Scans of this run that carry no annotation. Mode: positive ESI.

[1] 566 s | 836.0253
115.1087 (17) 145.0877 (12) 157.1258 (14) 175.1284 (19) 203.1331 (24) 283.2708 (19) 297.2105 (17) 299.9219 (17) 345.2251 (15) 359.9335 (11) 365.1990 (11) 393.2272 (11) 428.2349 (14) 475.3037 (11) 563.9691 (15) 808.0148 (25) 808.9891 (12) 836.0363 (100)

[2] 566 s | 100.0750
99.0775 (19) 100.0751 (100) 100.1079 (24)

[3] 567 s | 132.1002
114.0545 (18) 132.1014 (100)

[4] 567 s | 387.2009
215.0167 (5) 215.0680 (8) 217.0015 (19) 291.1789 (14) 299.0257 (19) 309.1465 (35) 328.2701 (26) 340.0136 (28) 341.2013 (24) 368.3293 (20) 369.2099 (27) 371.0698 (21) 385.1691 (31) 385.2534 (15) 385.2939 (28) 385.3363 (28) 387.1981 (100)

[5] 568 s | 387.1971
137.0959 (17) 173.0817 (21) 175.1656 (30) 177.1709 (31) 191.1156 (10) 207.0947 (15) 211.1321 (21) 225.1099 (15) 231.1530 (22) 283.0359 (12) 283.1537 (13) 325.2730 (15) 326.9900 (13) 327.0696 (15) 342.2058 (9) 369.2747 (13) 385.2781 (30) 387.2023 (100)

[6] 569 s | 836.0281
101.0937 (19) 135.0966 (23) 203.1281 (28) 223.1447 (25) 234.1724 (25) 239.0507 (15) 254.2129 (23) 299.9232 (16) 305.2108 (15) 309.2739 (20) 319.2137 (17) 339.9419 (22) 353.2357 (15) 425.2079 (15) 431.9446 (24) 676.0204 (15) 807.9817 (55) 836.0270 (100)

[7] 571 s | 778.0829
103.0775 (6) 117.0896 (8) 286.0291 (6) 297.9389 (11) 317.9384 (12) 357.9486 (7) 429.9651 (8) 434.2897 (8) 449.9765 (15) 541.9741 (9) 561.9583 (9) 561.9860 (8) 693.8958 (9) 694.0016 (100) 694.9915 (20) 736.0502 (28) 737.0449 (7) 778.0917 (30)

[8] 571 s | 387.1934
123.0786 (27) 197.1197 (17) 204.9957 (14) 211.0819 (32) 241.1391 (26) 247.2003 (18) 265.2062 (30) 273.1600 (34) 309.1980 (25) 327.2038 (16) 328.9861 (15) 341.1978 (29) 385.2394 (21) 385.2653 (14) 385.2976 (25) 387.1921 (100)

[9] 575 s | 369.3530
81.0688 (54) 83.0829 (44) 103.0723 (44) 111.0438 (62) 123.1118 (48) 127.1096 (45) 135.1137 (46) 147.1176 (69) 161.1353 (67) 163.1147 (48) 174.1326 (52) 175.1460 (71) 187.1506 (68) 193.1237 (57) 201.0901 (46) 229.1871 (52) 287.2894 (81) 355.0680 (100)

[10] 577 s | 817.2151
167.0574 (28) 239.0950 (50) 266.9921 (17) 299.0732 (34) 300.0663 (26) 355.0677 (100) 356.0736 (40) 357.0685 (41) 358.0612 (36) 359.0260 (29) 373.0774 (43) 415.0441 (26) 429.0870 (24) 503.1104 (48) 577.1404 (19) 733.5228 (17) 734.5654 (20) 815.6172 (35)

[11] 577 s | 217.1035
196.0656 (14) 217.1020 (100)

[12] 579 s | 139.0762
97.0613 (19) 120.0472 (22) 139.0762 (100)

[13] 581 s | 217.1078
194.9623 (100)

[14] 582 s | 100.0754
99.0573 (10) 100.0763 (100) 100.1147 (15)

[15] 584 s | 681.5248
181.0788 (21) 183.1935 (12) 213.1199 (17) 223.1168 (18) 231.2109 (14) 279.1133 (12) 296.1799 (14) 317.1497 (13) 331.1369 (15) 376.2346 (31) 377.1931 (12) 463.1905 (15) 513.2545 (13) 597.9229 (15) 625.4161 (13) 677.4055 (12) 679.4345 (19) 681.5214 (100)

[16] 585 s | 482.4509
87.0459 (25) 100.1159 (20) 123.0437 (15) 141.1056 (16) 170.0582 (17) 226.2180 (100) 244.2285 (100) 254.2505 (56) 258.3038 (20) 347.3466 (21) 353.1971 (22) 427.3140 (17) 441.3264 (20) 463.4004 (15) 465.3395 (18) 479.2732 (15) 479.5049 (19) 482.4475 (16)

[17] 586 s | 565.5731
97.0675 (15) 177.1579 (12) 193.1858 (12) 209.1493 (13) 282.2852 (65) 283.2677 (24) 289.1591 (11) 299.3000 (15) 306.2002 (14) 309.3339 (31) 310.2935 (67) 310.3243 (16) 311.2960 (12) 327.3350 (15) 350.1419 (12) 412.1318 (13) 430.2416 (16) 565.5649 (100)

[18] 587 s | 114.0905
97.0675 (19) 114.0913 (100)

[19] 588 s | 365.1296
107.0872 (84) 123.0412 (80) 187.0899 (64) 191.0564 (42) 196.0882 (77) 197.1175 (55) 209.0988 (100) 219.1053 (56) 237.1091 (42) 243.2099 (87) 261.1862 (63) 275.0788 (48) 285.0225 (78) 305.2536 (81) 309.2223 (62) 320.1934 (56) 323.1698 (35) 347.2083 (52)

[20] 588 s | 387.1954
109.0611 (12) 137.0557 (16) 163.1155 (10) 181.0841 (16) 183.0663 (23) 211.0637 (12) 225.1091 (21) 237.1109 (10) 255.1202 (20) 265.2252 (18) 328.0880 (16) 335.1840 (19) 341.1929 (11) 342.1945 (16) 369.2167 (9) 385.1601 (28) 385.2467 (22) 387.1971 (100)

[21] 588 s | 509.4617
142.9408 (26) 226.2102 (100) 237.0901 (14) 241.2268 (14) 244.2246 (41) 245.2318 (11) 251.0869 (12) 254.2493 (57) 265.0956 (14) 273.2628 (11) 281.2742 (20) 282.2894 (33) 283.1808 (16) 299.2995 (17) 308.2963 (17) 327.2971 (19) 507.2429 (14) 509.4676 (25)

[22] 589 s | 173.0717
130.0570 (100)

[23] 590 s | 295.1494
95.0801 (15) 135.1127 (11) 140.0375 (15) 173.0942 (17) 209.1053 (12) 221.0956 (10) 223.2068 (12) 226.0722 (11) 232.1555 (9) 235.1297 (11) 237.0886 (13) 237.1103 (25) 275.1985 (17) 277.1827 (14) 279.1509 (12) 279.2326 (7) 293.2039 (13) 295.1490 (100)

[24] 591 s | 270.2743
123.0296 (100) 137.0934 (90) 143.0982 (96) 187.0883 (94) 190.9981 (62) 191.1035 (72) 220.0681 (77) 221.0998 (63) 230.1369 (39) 251.1473 (15)

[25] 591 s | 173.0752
130.0580 (12) 173.0769 (100)

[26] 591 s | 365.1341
98.9782 (31) 123.0458 (76) 123.0838 (100) 124.0761 (57) 145.0893 (100) 175.1185 (73) 193.0730 (79) 205.0789 (87) 223.1259 (88) 243.0901 (73) 267.1682 (69) 289.1370 (73) 305.1395 (48) 336.8814 (43) 347.1502 (87) 349.1970 (72) 363.1487 (45) 363.2184 (73)

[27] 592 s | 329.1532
117.0457 (19) 118.0878 (17) 123.0400 (41) 183.0715 (24) 197.0769 (12) 204.0800 (25) 212.8672 (27) 223.1027 (19) 235.1301 (14) 251.1853 (17) 255.1072 (19) 267.1110 (21) 271.0950 (20) 281.8981 (16) 284.8177 (31) 327.1335 (23) 327.1682 (28) 329.1511 (100)

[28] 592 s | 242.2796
165.1273 (13) 183.0832 (10) 185.1505 (5) 200.9341 (4) 206.1967 (18) 242.2830 (100)

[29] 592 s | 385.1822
99.0407 (41) 100.1168 (60) 109.0655 (52) 123.0438 (28) 134.0434 (40) 135.1295 (42) 137.0540 (31) 178.0912 (35) 183.0660 (36) 221.1354 (37) 229.1048 (40) 311.1497 (28) 323.1143 (28) 327.0745 (27) 339.3403 (31) 341.2027 (25) 383.1391 (68) 383.1915 (100)

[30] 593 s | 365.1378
179.0977 (41) 181.0819 (46) 182.9046 (39) 195.0166 (43) 200.9852 (57) 223.1560 (56) 233.0857 (40) 263.1280 (42) 307.1528 (42) 328.8137 (70) 347.3170 (41) 363.1274 (45) 363.1653 (47) 363.2049 (28) 363.2448 (100)

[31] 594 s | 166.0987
124.0875 (36) 125.0797 (12) 164.0789 (4) 166.0995 (100)

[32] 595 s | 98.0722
80.9316 (9) 80.9436 (4) 80.9617 (2) 98.0690 (100)

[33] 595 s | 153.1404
105.0443 (2) 111.0676 (3) 111.0904 (2) 153.1402 (100)

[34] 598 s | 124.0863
83.9367 (6) 108.9619 (8) 109.9438 (5) 113.9653 (11) 115.9607 (35) 116.0634 (2) 116.9718 (37) 117.9661 (8) 124.0884 (100)

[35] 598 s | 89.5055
77.9953 (7) 87.0038 (100) 87.9997 (6)

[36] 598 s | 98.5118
77.9995 (6) 87.0037 (100) 88.0624 (5) 90.9489 (7) 95.0105 (6) 96.0098 (24) 97.0090 (21)

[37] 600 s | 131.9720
83.9262 (9) 90.9000 (9) 98.9579 (6) 112.9758 (11) 113.9626 (56) 115.9517 (5) 116.9778 (6) 121.9696 (9) 131.9707 (100)

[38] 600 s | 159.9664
97.9666 (57) 113.9594 (58) 115.9721 (20) 116.9655 (9) 125.9615 (8) 128.9474 (8) 131.9722 (36) 132.9720 (8) 133.9851 (9) 134.9783 (12) 141.9547 (41) 144.1341 (3) 149.9848 (15) 159.9642 (100)

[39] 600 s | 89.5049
77.9993 (8) 84.9920 (5) 86.0074 (5) 87.0021 (100)

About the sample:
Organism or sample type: Homo sapiens
MS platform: maXis
Preparation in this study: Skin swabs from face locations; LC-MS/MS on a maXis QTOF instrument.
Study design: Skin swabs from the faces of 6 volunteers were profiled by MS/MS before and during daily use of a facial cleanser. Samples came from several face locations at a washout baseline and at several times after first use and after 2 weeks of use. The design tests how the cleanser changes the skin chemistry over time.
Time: end of washout, week 4
Material: facial skin swab
Treatment: no cleanser (washout, water only)
Project: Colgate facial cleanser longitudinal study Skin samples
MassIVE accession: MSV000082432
